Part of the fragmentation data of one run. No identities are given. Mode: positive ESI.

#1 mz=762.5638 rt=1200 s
Mass	rel. int.
280.137	100.0
291.213	30.4
326.147	63.6
335.215	37.6
351.198	29.4
371.200	41.0
373.193	51.8
401.281	66.7
410.215	39.5
411.252	42.4
425.211	27.0
434.246	30.4
481.289	51.1
745.523	48.4

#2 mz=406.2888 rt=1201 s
Mass	rel. int.
91.051	3.4
105.066	8.1
335.236	19.7
336.234	7.6
351.244	3.8
353.246	100.0
354.251	21.2
355.259	6.0
371.255	71.9
372.260	20.5
373.252	5.1
387.258	8.5
389.259	5.8
406.294	20.1

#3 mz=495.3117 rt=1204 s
Mass	rel. int.
105.036	100.0
107.034	9.7
123.047	25.6
301.078	9.5
319.243	10.3
337.242	36.5
355.249	32.2
372.253	9.3
424.316	9.7
445.268	8.9
459.285	14.9
477.299	57.4
478.298	12.1
493.285	13.0

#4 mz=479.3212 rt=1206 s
Mass	rel. int.
95.083	9.8
97.023	8.3
109.029	6.6
111.113	5.0
123.113	4.8
127.039	4.7
145.048	6.7
369.262	100.0
370.269	19.8
371.260	4.9
387.273	34.6
388.275	5.8
407.294	12.8
425.299	4.0

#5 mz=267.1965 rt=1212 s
Mass	rel. int.
93.066	68.1
96.039	41.7
97.063	43.9
98.064	48.3
99.001	42.8
105.072	92.3
109.062	100.0
119.087	41.7
120.058	49.4
125.002	39.6
130.066	58.3
131.083	59.3
265.130	60.4
267.197	60.4

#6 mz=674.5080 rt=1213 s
Mass	rel. int.
117.092	11.9
291.214	14.3
307.186	16.4
335.217	18.8
336.220	7.6
349.236	9.7
351.214	9.4
391.259	14.0
393.220	8.9
407.297	12.9
425.310	8.2
657.475	39.4
658.483	13.5
674.501	100.0

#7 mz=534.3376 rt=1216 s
Mass	rel. int.
107.047	21.5
307.188	20.6
355.261	8.2
365.318	12.4
383.331	26.7
384.346	8.3
401.336	41.5
402.349	10.2
454.385	14.4
463.284	100.0
464.287	26.3
465.298	7.6
481.294	61.6
482.301	10.6

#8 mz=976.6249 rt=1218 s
Mass	rel. int.
379.267	6.8
437.289	5.7
468.251	6.1
482.257	13.4
483.245	15.7
485.304	6.0
568.350	7.9
585.375	6.9
586.271	7.2
587.271	7.0
663.341	12.9
664.333	10.8
948.620	6.7
976.613	100.0

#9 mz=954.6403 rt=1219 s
Mass	rel. int.
126.084	85.9
284.194	45.5
298.221	54.5
374.240	43.3
401.271	42.7
445.282	89.9
446.270	100.0
463.280	72.5
481.294	45.5
533.318	42.1
547.354	52.8
564.330	78.1
565.303	50.0
567.225	46.6

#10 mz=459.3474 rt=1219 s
Mass	rel. int.
111.044	23.8
283.171	18.8
295.229	37.4
311.160	17.4
319.181	15.6
335.207	15.0
351.218	100.0
392.253	15.4
404.270	20.4
416.279	24.2
425.311	18.0
439.282	15.4
441.325	35.4
442.316	19.8

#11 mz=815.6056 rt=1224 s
Mass	rel. int.
337.252	11.7
357.273	4.3
369.276	100.0
370.281	49.7
371.284	10.4
387.289	90.9
388.292	70.5
389.294	5.0
405.295	23.8
406.298	18.1
423.298	6.8
424.316	8.8
425.251	7.8
427.223	5.0

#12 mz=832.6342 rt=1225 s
Mass	rel. int.
337.252	10.2
369.278	96.0
370.279	55.5
371.287	10.2
387.290	57.9
388.290	40.9
405.300	15.0
423.309	13.9
424.310	10.7
440.334	100.0
441.336	58.5
442.339	12.2
445.285	9.6
816.602	11.1

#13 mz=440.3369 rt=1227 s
Mass	rel. int.
99.035	2.9
105.064	9.3
107.082	6.6
109.098	3.9
119.080	4.4
121.100	2.9
319.240	3.8
337.250	12.7
369.276	100.0
370.281	35.5
371.269	4.1
387.289	42.8
388.289	10.2
405.280	6.1

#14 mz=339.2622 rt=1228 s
Mass	rel. int.
91.052	15.1
95.080	17.1
97.060	15.1
105.061	19.6
153.101	10.2
281.190	12.4
303.230	23.2
305.227	15.1
321.235	58.9
322.247	14.5
323.159	12.2
323.252	14.5
325.187	10.0
337.238	100.0

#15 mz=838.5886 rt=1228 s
Mass	rel. int.
355.264	50.9
378.288	31.3
381.318	28.4
415.317	38.2
430.290	52.3
433.314	26.5
445.272	43.6
446.281	65.5
447.286	76.4
448.298	81.1
449.262	52.0
450.296	43.6
451.276	100.0
452.355	36.0

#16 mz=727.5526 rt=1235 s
Mass	rel. int.
283.241	100.0
284.242	20.2
301.251	84.3
302.253	21.6
303.245	3.0
319.257	4.1
335.221	2.4
337.247	4.0
355.260	10.6
373.273	10.3
374.274	2.7
709.533	4.6
710.538	2.5
727.544	4.6

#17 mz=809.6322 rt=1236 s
Mass	rel. int.
109.101	4.1
337.245	5.4
355.265	7.8
356.272	6.3
365.316	8.1
366.322	6.8
373.270	6.4
383.330	100.0
384.332	57.5
385.283	11.5
401.338	85.3
402.342	63.5
403.339	14.0
408.311	5.7

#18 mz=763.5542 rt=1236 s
Mass	rel. int.
319.241	6.4
321.247	3.4
337.249	23.4
338.257	7.9
339.265	7.3
355.262	95.2
356.261	34.2
357.259	6.4
373.273	100.0
374.275	34.8
375.268	3.0
408.308	7.1
410.206	7.4
411.204	5.1

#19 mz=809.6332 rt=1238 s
Mass	rel. int.
337.257	4.1
355.257	8.8
356.264	3.1
365.317	5.2
366.322	5.3
373.271	7.2
374.279	3.7
383.329	71.4
384.333	35.7
385.287	10.5
401.339	100.0
402.343	69.5
403.344	10.6
408.314	4.2

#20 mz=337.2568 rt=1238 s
Mass	rel. int.
91.049	2.0
105.072	3.2
319.240	5.6
320.234	3.6
335.216	100.0

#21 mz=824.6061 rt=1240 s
Mass	rel. int.
323.271	13.7
324.276	7.4
341.282	12.0
342.289	6.2
385.274	6.5
408.295	2.4
416.314	100.0
417.315	65.0
418.316	12.9
434.325	46.1
435.327	29.1
436.322	6.8
437.346	4.5
438.320	8.3

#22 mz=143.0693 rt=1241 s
Mass	rel. int.
98.002	37.8
99.040	33.5
111.954	8.6
112.020	37.8
113.023	100.0
114.056	4.3
126.033	34.1

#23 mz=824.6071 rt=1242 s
Mass	rel. int.
323.267	12.7
324.271	9.4
341.280	12.9
342.288	4.7
385.276	4.0
416.313	100.0
417.317	53.0
418.322	12.4
419.316	5.0
434.326	38.8
435.325	36.2
436.327	6.1
437.237	4.9
438.320	7.0

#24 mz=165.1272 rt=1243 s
Mass	rel. int.
95.054	46.6
103.049	37.1
105.065	100.0
137.101	25.0

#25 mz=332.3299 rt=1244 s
Mass	rel. int.
91.050	8.9
92.053	1.3
93.064	1.5
95.082	4.2
97.062	1.9
105.067	2.9
109.099	2.0
113.094	2.1
121.099	2.1
277.218	4.2
278.217	2.7
295.222	1.9
296.226	1.3
332.330	100.0

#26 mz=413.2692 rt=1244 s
Mass	rel. int.
105.068	31.5
107.087	19.7
109.056	19.0
117.068	13.1
337.251	28.8
338.253	21.2
355.260	100.0
356.267	71.0
358.272	50.1
373.269	48.8
374.265	17.8
395.293	55.2
397.303	24.3
411.279	32.2

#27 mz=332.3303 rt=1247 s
Mass	rel. int.
91.049	11.1
92.052	1.4
95.081	0.5
277.216	0.6
332.330	100.0

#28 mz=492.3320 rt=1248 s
Mass	rel. int.
304.192	2.3
321.254	3.5
339.264	18.5
414.299	100.0
415.300	25.6
416.308	3.9
490.286	2.4

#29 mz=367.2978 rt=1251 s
Mass	rel. int.
95.082	4.6
105.065	13.3
107.082	8.2
119.084	6.3
131.079	3.9
133.104	4.7
145.096	4.9
295.242	100.0
296.243	26.1
313.256	27.9
314.254	8.7
331.262	8.0
349.301	4.9
367.300	44.4

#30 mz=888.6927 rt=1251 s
Mass	rel. int.
368.305	32.9
397.295	31.1
398.315	21.8
399.308	26.9
415.319	17.4
438.348	30.2
439.363	30.7
443.312	46.0
468.366	42.7
469.249	18.3
469.377	23.0
471.307	100.0
472.306	30.7
473.318	18.2

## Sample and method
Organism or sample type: Microbacteriaceae
MS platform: micrOTOF-Q II
Study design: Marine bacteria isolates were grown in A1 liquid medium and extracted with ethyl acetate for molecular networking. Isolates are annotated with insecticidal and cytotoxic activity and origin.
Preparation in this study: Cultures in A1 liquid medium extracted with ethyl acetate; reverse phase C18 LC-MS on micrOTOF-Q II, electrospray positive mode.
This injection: material: bacterial culture extract; method: C18 reverse phase, ESI positive, micrOTOF-Q II; extract: ethyl acetate; insecticidal activity class: C; medium: A1 liquid medium; setting: marine, Antarctica
Project: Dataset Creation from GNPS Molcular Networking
